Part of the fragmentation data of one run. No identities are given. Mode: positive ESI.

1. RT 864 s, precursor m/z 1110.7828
158.962   102, 294.940   37, 430.912   1000, 431.914   54, 566.889   252, 567.906   20, 702.862   210, 703.864   36, 838.837   384, 839.043   27, 839.844   56, 840.840   25, 974.811   53

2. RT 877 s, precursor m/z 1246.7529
158.963   93, 294.947   59, 362.919   23, 430.914   1000, 431.921   49, 432.915   24, 566.891   50, 702.860   401, 703.870   43, 838.839   235, 839.846   35, 974.813   542, 975.808   91, 976.808   38, 1110.803   73, 1246.760   27

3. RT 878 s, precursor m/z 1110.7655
158.963   78, 294.933   45, 430.913   1000, 431.922   71, 566.889   344, 702.862   256, 838.838   500, 839.835   52, 840.837   30, 974.819   46

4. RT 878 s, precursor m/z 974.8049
294.929   28, 430.913   1000, 431.925   172, 432.912   97, 566.884   111, 702.873   106, 838.817   33, 839.867   43

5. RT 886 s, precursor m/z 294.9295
158.152   45, 158.961   1000, 176.981   97, 245.046   183

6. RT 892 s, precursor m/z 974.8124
158.970   33, 430.913   1000, 431.917   244, 432.916   106, 566.891   91, 567.895   30, 702.853   43, 703.879   32, 704.871   25

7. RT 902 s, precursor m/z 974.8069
158.963   66, 294.934   102, 295.948   20, 362.921   84, 430.913   1000, 431.917   167, 432.915   56, 498.897   31, 566.883   68, 567.896   24, 702.866   113, 703.863   25

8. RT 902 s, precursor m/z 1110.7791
158.964   185, 294.936   216, 362.924   191, 430.912   1000, 431.913   29, 498.907   30, 566.889   395, 567.886   43, 634.880   122, 702.859   393, 703.871   27, 770.854   35, 838.836   521, 839.837   66, 840.844   24, 906.826   45, 974.803   56

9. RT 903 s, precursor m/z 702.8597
98.978   41, 104.102   24, 124.998   190, 158.964   144, 184.072   213, 266.274   23, 292.923   24, 294.937   783, 295.955   30, 320.793   23, 362.924   397, 430.912   1000, 431.916   43, 432.911   36, 498.878   26, 549.899   23, 562.902   24, 565.134   26, 568.848   27, 685.571   93, 686.542   41, 700.496   62

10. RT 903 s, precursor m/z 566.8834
104.097   179, 135.061   119, 158.969   189, 282.264   95, 294.945   733, 295.928   102, 299.983   168, 323.988   165, 329.028   123, 345.088   123, 362.887   211, 363.916   98, 384.839   172, 386.979   105, 393.288   130, 413.262   119, 430.910   1000, 448.853   133, 462.846   144, 463.849   130, 535.386   147, 553.933   102

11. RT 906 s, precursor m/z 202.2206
91.043   103, 92.048   89, 100.113   590, 100.998   36, 129.140   99, 132.973   81, 133.970   57, 142.045   20, 142.157   1000, 143.152   57, 153.912   53

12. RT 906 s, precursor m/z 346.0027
84.061   52, 95.053   65, 97.063   128, 97.960   58, 99.087   152, 100.961   54, 111.091   200, 112.097   1000, 117.951   64, 128.950   52, 132.950   67, 160.006   52, 229.993   90, 257.033   67, 258.023   258, 259.037   74, 261.019   52, 277.039   78, 300.022   113, 302.022   964, 303.016   212, 346.004   219

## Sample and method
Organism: Homo sapiens
Mass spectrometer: micrOTOF-Q II
Study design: Metabolomics and lipidomics of cells infected with SARS-CoV-2 to find biomarkers of the inflammatory condition.
Method: HPLC-MS, micrOTOF-Q II
Project: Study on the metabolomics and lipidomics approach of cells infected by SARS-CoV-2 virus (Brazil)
